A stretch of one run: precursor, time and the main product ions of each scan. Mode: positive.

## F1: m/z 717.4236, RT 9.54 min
694.7449 3,
647.9201 4,
617.1284 4,
477.8146 3,
304.0816 43,
286.0715 100,
283.1514 9,
244.0611 42,
207.0988 14,
200.2209 3,
177.0885 28,
175.7852 3,
91.9057 5

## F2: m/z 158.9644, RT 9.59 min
90.9768 100

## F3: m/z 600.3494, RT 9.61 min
550.3685 100,
444.3262 5,
354.1498 13,
342.1494 5,
340.1337 36,
339.1263 10,
338.1189 5,
328.1342 7,
322.0540 6,
312.1394 4,
300.1024 54,
288.1022 27,
274.0868 33,
260.1082 4,
248.1081 4,
234.0922 6,
107.0493 23,
81.0702 4

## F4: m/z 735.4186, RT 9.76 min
735.4132 7,
457.1223 100,
439.1119 31,
439.0556 3,
425.0963 51,
413.1328 10,
407.0861 3,
381.1052 4,
363.0946 7,
109.1015 2

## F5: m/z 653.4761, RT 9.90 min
653.4788 100,
593.8380 6,
498.3679 5,
185.1313 5,
163.0735 11,
135.1167 5,
123.1165 5,
109.1012 5,
95.0856 9,
91.9049 12

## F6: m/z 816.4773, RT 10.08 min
704.3287 3,
538.1797 5,
506.1558 100,
488.1442 9,
460.1491 22,
446.1361 16,
433.1271 7,
428.1246 4,
418.1432 5,
404.1266 3,
401.1392 5,
388.4165 3,
371.0853 4,
345.1094 3,
311.0663 4,
144.9070 3,
91.9034 4,
83.0858 4

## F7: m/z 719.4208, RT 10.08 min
719.4136 19,
441.1272 100,
427.0868 2,
391.0916 11,
381.1074 3,
365.1121 5,
347.0993 10,
337.0778 3,
259.7927 2,
229.9596 2,
95.0854 2

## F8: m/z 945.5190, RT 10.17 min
667.2256 9,
666.2191 9,
639.2314 10,
635.1983 64,
634.1960 9,
608.2045 30,
607.2053 51,
580.2186 100,
562.1663 21,
561.1628 12,
534.1710 9,
533.1647 6,
531.1904 11,
529.1725 5,
519.1528 7,
507.1848 8,
475.1646 12,
448.1750 6

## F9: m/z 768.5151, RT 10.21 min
768.5203 3,
736.4904 11,
650.4897 3,
490.2188 13,
458.1924 100,
440.1819 3,
430.1980 3,
398.1707 3,
386.1707 12,
385.1654 4,
372.1919 11,
354.1815 18,
352.1656 2,
344.1613 2,
326.1867 5,
323.1604 3,
166.0945 3,
165.0912 12

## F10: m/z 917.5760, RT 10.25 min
917.5887 8,
858.5745 5,
731.2273 5,
639.2826 27,
607.2549 100,
606.4892 5,
579.2639 23,
575.2260 15,
547.2343 54,
532.3114 5,
531.2443 13,
524.7387 5,
502.2028 6,
469.3334 5,
124.0071 4,
119.0859 6,
85.1155 4

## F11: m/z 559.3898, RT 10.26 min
533.9835 2,
503.3291 61,
447.2664 53,
391.2037 100,
335.1414 37,
317.1301 6,
279.0785 11,
261.0671 6,
185.0363 4,
109.1015 3,
95.0853 3,
91.9064 2,
83.0859 2

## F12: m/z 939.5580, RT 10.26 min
939.5544 18,
661.2665 31,
629.2381 12,
553.2209 100,
510.2062 3,
354.2574 3,
129.9194 3,
91.9044 3

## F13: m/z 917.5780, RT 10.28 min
917.5822 6,
852.0265 4,
639.2786 25,
607.2560 100,
579.2640 23,
575.2288 17,
547.2353 67,
531.2360 11,
519.2382 9,
502.9694 4,
501.2270 11,
489.2284 5,
470.3275 5,
444.6744 4,
407.8764 5,
144.1114 5,
136.0867 4,
91.9056 5

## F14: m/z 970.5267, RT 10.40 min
692.2257 20,
691.2249 7,
660.2026 100,
659.2000 45,
633.2186 12,
605.1830 5,
600.1768 12,
599.1776 5,
587.1780 21,
572.1847 8,
559.1791 5,
554.1716 9,
479.8951 4,
285.7395 4,
231.9974 4,
91.9048 4

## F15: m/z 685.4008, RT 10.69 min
681.8680 3,
605.4759 100,
497.9861 2,
396.3845 2,
395.1969 2,
349.2364 3,
313.2751 4,
293.2096 22,
149.1330 3,
148.8591 2,
123.1166 4,
120.0894 4,
119.0857 2,
109.1015 4,
107.0854 2,
95.0858 3,
81.0702 5

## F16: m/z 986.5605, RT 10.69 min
717.5666 4,
676.2402 7,
649.2504 100,
634.2271 4,
632.2402 4,
625.6317 4,
603.2120 34,
601.7252 4,
573.2387 16,
527.1945 9,
441.4738 4,
250.2529 3,
114.1452 3,
98.0256 3,
91.9071 4,
91.9022 6

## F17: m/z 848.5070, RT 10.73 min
575.5032 9,
551.5040 6,
538.1805 5,
506.1562 100,
488.1456 9,
460.1509 16,
446.1353 12,
433.1288 6,
428.1238 4,
419.1486 3,
404.1247 3,
401.1382 4,
400.1281 3,
386.1143 4,
311.0670 4,
95.0857 4,
85.1013 3,
83.0857 4

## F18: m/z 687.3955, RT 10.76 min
607.4816 7,
605.4752 100,
353.0764 4,
345.1461 5,
312.2611 3,
293.2088 24,
111.9877 2,
91.9069 4,
88.9338 3

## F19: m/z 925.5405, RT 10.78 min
925.5339 17,
647.2490 50,
615.2238 15,
583.1944 5,
539.2062 100,
512.0969 4,
272.0708 3,
201.8029 4,
130.1142 3,
129.8530 3,
91.9029 5,
79.0531 3

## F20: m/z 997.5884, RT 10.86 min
788.8277 8,
717.9288 8,
655.2436 8,
601.2668 14,
583.2526 12,
569.2400 34,
553.2122 7,
551.2293 100,
410.9342 7,
281.1294 9,
269.1320 8,
255.2360 7,
253.1324 9,
182.1590 6,
95.9411 5,
91.9071 13,
91.9017 13

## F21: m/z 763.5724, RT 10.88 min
667.4925 4,
637.4821 6,
635.4705 4,
603.4357 4,
591.4396 30,
301.1623 4,
283.1513 24,
253.1415 16,
223.1305 12,
207.0989 51,
193.1203 14,
179.1043 25,
177.0885 100,
121.0644 3,
107.0856 3,
95.0858 5,
91.9024 4,
81.0701 5

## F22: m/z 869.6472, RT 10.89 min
869.6444 100,
829.0933 4,
733.8044 5,
601.4407 18,
599.4298 18,
401.4548 4,
286.7988 5,
217.9868 4,
81.0701 4

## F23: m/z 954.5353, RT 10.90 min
895.5222 100,
601.2297 12,
586.2082 2,
541.2090 4,
525.2143 25,
523.2000 3,
513.1772 20,
469.1882 17

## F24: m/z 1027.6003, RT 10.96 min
717.2764 7,
685.2507 11,
653.2252 8,
443.1096 14,
427.1154 22,
413.0984 19,
353.0783 35,
325.0827 26,
311.0672 18,
307.0716 7,
299.1421 16,
297.1233 8,
285.1242 13,
273.1604 20,
269.1290 11,
267.1132 100,
241.1336 37,
194.0821 18

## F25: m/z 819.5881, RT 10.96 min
819.5914 100,
733.4949 4,
655.5421 71,
187.0373 13,
151.0753 6,
147.9583 3,
121.1014 3,
95.0857 3

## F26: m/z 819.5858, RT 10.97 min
819.5905 100,
733.8005 5,
655.5427 76,
619.2054 3,
561.8375 4,
488.3289 7,
353.9987 4,
215.0383 3,
187.0362 20,
103.0760 3,
85.0718 3

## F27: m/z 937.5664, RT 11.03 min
659.2696 6,
641.2609 22,
627.3519 5,
627.2461 100,
615.2828 12,
609.2354 5,
595.2192 5,
583.2571 8,
567.2251 7,
554.2178 8,
540.2344 6,
522.2305 8,
506.1916 10,
492.1786 23,
432.1546 14,
390.1461 7,
388.1662 11,
373.1420 8

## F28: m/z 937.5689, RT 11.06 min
627.2457 100,
609.2369 4,
595.2187 6,
581.2370 4,
577.2087 3,
567.2247 8,
554.2173 12,
540.2380 9,
523.2320 4,
522.2275 10,
507.2040 5,
506.1924 9,
505.1774 5,
492.1773 29,
432.1556 15,
419.1859 3,
390.1445 9,
388.1664 10

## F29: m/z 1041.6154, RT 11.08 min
731.2827 7,
699.2721 19,
671.2666 7,
667.2410 16,
576.2004 27,
544.1730 8,
518.1567 7,
427.1130 36,
401.1367 13,
367.0939 6,
296.1165 10,
194.0815 100,
176.0712 11,
164.0710 23,
162.0551 12,
150.0912 6,
91.9066 8,
91.9013 6

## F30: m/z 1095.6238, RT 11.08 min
1095.6227 36,
894.4802 19,
785.3011 45,
753.2781 19,
721.2529 27,
689.2217 19,
632.2226 29,
616.1904 100,
600.1933 22,
598.1805 20,
584.1647 75,
572.2025 30,
546.1870 22,
514.1603 18,
441.1274 20,
423.1175 65,
409.1006 23,
216.0643 19

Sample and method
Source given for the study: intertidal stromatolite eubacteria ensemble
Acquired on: Q Exactive
Preparation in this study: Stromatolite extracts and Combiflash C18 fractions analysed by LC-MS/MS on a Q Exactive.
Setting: intertidal pool
Title: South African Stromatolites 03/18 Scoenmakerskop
